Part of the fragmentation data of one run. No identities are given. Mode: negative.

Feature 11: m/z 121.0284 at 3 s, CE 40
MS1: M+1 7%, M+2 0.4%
121.0286:100 80.3462:10 58.2826:9 88.5745:9 61.1941:8

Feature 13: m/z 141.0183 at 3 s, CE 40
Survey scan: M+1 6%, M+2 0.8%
124.0919:100 108.6458:100 93.2300:96 55.2858:91 62.0380:86

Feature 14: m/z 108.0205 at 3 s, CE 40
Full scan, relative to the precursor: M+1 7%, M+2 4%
108.0204:100 95.5680:12 59.6983:11

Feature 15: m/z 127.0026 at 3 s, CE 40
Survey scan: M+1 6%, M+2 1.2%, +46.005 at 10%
62.3514:100 115.8721:94 124.9428:86 66.8017:77 64.9858:73

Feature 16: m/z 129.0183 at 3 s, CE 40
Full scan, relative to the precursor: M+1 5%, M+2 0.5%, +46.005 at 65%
120.0725:100 94.9120:99 73.8842:97 110.9678:96 120.8626:93 110.9792:87 98.0059:85 98.0631:84 116.9428:83 61.8958:83 73.0715:75 111.0721:74 59.0662:73 92.9212:72 82.1129:70 93.1043:70 70.8783:69

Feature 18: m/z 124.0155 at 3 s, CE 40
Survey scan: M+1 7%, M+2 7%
51.7137:100 83.6889:96 62.3448:86 73.5982:80 52.8154:71

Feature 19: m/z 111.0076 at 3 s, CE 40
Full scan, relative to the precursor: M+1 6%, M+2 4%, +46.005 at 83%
111.0087:100 54.1722:74

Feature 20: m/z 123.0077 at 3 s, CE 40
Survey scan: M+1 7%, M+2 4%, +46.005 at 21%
95.0136:100 123.0087:80 96.2049:41 75.1153:34

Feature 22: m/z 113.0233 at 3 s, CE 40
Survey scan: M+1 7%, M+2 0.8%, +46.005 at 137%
74.0368:100 73.0058:93

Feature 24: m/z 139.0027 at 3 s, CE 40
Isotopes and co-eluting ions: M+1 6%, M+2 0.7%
57.8424:100 127.1497:89 115.0685:77 80.0648:76

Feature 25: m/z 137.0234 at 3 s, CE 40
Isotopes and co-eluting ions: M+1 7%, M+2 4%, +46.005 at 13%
62.3628:100 52.5403:85

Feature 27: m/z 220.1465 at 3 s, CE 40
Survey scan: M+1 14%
220.1467:100 205.1232:22 148.0538:3 54.0213:1 75.0077:1

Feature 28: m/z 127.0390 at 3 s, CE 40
107.7090:100 56.0710:82 120.6326:78

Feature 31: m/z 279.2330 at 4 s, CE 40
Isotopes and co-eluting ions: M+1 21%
279.2332:100 152.9031:9 170.0675:9 73.0941:8 124.8990:7

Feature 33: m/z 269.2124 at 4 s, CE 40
269.2161:100 225.9454:13 135.8389:11 106.8754:10

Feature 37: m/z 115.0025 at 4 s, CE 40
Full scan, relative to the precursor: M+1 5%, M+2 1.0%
75.8067:100 50.9330:88 64.7174:85 58.6174:78

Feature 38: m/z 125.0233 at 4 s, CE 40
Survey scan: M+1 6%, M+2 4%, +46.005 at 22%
73.0921:100 73.9913:93 119.7808:90

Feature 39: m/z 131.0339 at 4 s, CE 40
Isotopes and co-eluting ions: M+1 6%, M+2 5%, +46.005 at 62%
53.0290:100 54.8064:94 114.8914:93

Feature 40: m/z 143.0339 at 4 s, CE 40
59.9366:100 123.0385:96 133.1509:96 82.1369:87

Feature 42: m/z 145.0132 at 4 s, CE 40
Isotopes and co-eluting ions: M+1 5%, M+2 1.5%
62.3569:100 93.3277:87 53.3328:84 59.0616:79 58.8759:76 56.9960:75 57.7303:72 68.6105:71 64.5137:67 79.2988:65

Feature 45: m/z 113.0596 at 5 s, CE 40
79.0818:100 77.5314:86 88.4118:85 108.3437:81

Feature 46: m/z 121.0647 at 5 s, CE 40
57.8479:100 88.6343:98 58.7220:94 60.7931:93 51.0230:86 88.3929:82 86.8531:82 74.8050:80

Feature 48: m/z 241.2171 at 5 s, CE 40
215.8670:100 241.2207:72 215.8407:40 216.0769:16 89.9022:13 158.8798:13 228.1288:12

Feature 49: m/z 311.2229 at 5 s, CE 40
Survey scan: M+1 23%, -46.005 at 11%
219.0903:100 311.2274:59 300.9789:27 278.1742:18 158.9721:17 247.2516:17

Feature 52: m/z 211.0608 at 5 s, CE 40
211.0625:100 113.0618:48 123.0814:48 137.8309:45

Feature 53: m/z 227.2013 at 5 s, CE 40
227.2008:100 83.1160:15

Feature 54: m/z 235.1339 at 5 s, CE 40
235.1331:100 158.9081:18 186.9310:18

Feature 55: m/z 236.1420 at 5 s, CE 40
217.1410:100 62.3831:28 62.5624:14 51.3833:14

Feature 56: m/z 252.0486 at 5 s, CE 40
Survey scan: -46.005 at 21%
216.2349:100 62.3924:13 83.2504:10 246.6228:10 200.8620:9 84.3296:9 68.2840:8

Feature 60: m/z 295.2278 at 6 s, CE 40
221.5589:100 221.5837:57 63.4233:40 205.2391:38 66.5974:34 67.5573:31 89.6694:31 130.1036:31 139.7697:30 128.7689:30 56.3357:29

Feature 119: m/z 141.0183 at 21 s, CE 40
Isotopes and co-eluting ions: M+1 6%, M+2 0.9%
52.0239:100 65.9641:85 74.1993:80 126.9904:75

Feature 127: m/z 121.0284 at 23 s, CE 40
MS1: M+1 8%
121.0283:100 50.3332:10 64.2351:9 76.5986:9 52.2648:8

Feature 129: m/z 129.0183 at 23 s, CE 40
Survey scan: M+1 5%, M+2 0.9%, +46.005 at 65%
88.3855:100 117.4284:93 52.3940:92 101.6279:89 56.2459:87 68.6601:77

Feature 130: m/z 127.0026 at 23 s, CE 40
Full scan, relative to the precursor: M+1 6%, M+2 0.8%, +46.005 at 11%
62.3593:100 57.1328:79

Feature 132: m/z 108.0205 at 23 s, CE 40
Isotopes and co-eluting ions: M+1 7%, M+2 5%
108.0206:100 62.3485:14 58.4079:10

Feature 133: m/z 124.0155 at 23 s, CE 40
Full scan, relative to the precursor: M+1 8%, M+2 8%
116.7457:100 87.3536:94 60.6867:87 113.8970:87 75.1962:75

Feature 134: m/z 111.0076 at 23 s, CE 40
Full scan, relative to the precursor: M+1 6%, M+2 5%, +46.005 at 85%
53.8923:100 57.3995:100 57.8079:95 54.0032:92 53.2014:90

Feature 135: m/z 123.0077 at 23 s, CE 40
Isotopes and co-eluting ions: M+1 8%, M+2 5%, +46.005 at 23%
123.0090:100 95.0134:92 55.0766:36 74.9251:35 96.9587:32

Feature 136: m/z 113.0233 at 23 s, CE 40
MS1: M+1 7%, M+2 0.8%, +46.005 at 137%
101.3705:100 51.1193:86

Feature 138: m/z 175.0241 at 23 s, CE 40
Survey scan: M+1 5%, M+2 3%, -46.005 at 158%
115.0027:100 87.0076:73 175.0258:58 71.0127:39 59.0127:35 72.9920:30 75.0076:29 99.0077:25 73.0284:20 127.0028:20 85.0284:17 117.0183:16 113.0233:15 145.0136:14 129.0195:11 101.0239:9 111.0087:8 157.0145:7 89.0235:6 83.0130:6 147.0314:6 57.0336:5 55.0179:5 139.0035:5 147.0456:4 95.0131:4 103.0032:4 68.9973:3

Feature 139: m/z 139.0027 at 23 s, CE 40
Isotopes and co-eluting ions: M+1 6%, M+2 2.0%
62.3589:100 102.2520:92 133.8917:78 90.0004:75 65.7389:72 99.6046:62 82.9074:60

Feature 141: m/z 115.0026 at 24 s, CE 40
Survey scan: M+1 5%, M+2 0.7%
89.8222:100 51.5455:79 53.8699:77 56.1956:75 63.0951:71 111.8466:70 60.5665:65 57.1863:64

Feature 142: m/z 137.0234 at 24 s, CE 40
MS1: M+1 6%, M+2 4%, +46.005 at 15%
62.3481:100 135.0313:69 125.5006:65 70.3710:60

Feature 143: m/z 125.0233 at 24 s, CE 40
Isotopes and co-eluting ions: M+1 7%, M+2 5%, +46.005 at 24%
55.5491:100 50.3607:90 74.7114:89 52.0541:88 116.0414:86 93.2104:86 51.7949:83 50.7888:79

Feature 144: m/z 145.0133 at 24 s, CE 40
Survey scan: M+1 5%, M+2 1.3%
54.1290:100 137.0844:93 122.7241:90 97.7821:83

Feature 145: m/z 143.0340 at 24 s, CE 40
93.0060:100 130.8764:97 54.0791:97 50.9682:92 80.0072:91 71.9324:89 55.0042:88 59.0383:86 71.0646:84 134.0914:83 129.8877:82 104.1090:81 89.8812:80 90.8634:80

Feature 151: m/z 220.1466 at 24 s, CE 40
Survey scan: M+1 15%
220.1467:100 205.1230:21 148.0538:3 166.9584:1 75.0083:1 54.0005:1

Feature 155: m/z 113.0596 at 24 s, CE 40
60.0125:100 50.1124:88

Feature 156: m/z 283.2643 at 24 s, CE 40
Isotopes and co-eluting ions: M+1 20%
283.2645:100 216.4622:29 216.4892:14 62.3873:5 62.3904:5 85.5705:5 88.2006:5 72.2344:4 101.4020:4

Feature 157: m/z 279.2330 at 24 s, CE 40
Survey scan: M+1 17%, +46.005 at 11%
279.2327:100 216.7101:70 216.6837:50 62.3868:17 101.2717:13 50.8281:13

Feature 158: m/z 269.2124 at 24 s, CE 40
269.2162:100 139.1716:13 183.1953:12

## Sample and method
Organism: Triticum aestivum
MS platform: Thermo Q Exactive HF-X Orbitrap
Preparation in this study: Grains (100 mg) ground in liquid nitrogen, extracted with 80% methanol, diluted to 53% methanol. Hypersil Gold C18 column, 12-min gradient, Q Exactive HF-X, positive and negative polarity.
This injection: strain: Zhengmai 7698; material: grain; method: negative polarity, C18; extract: 80% methanol; cultivar: ZM7698
Data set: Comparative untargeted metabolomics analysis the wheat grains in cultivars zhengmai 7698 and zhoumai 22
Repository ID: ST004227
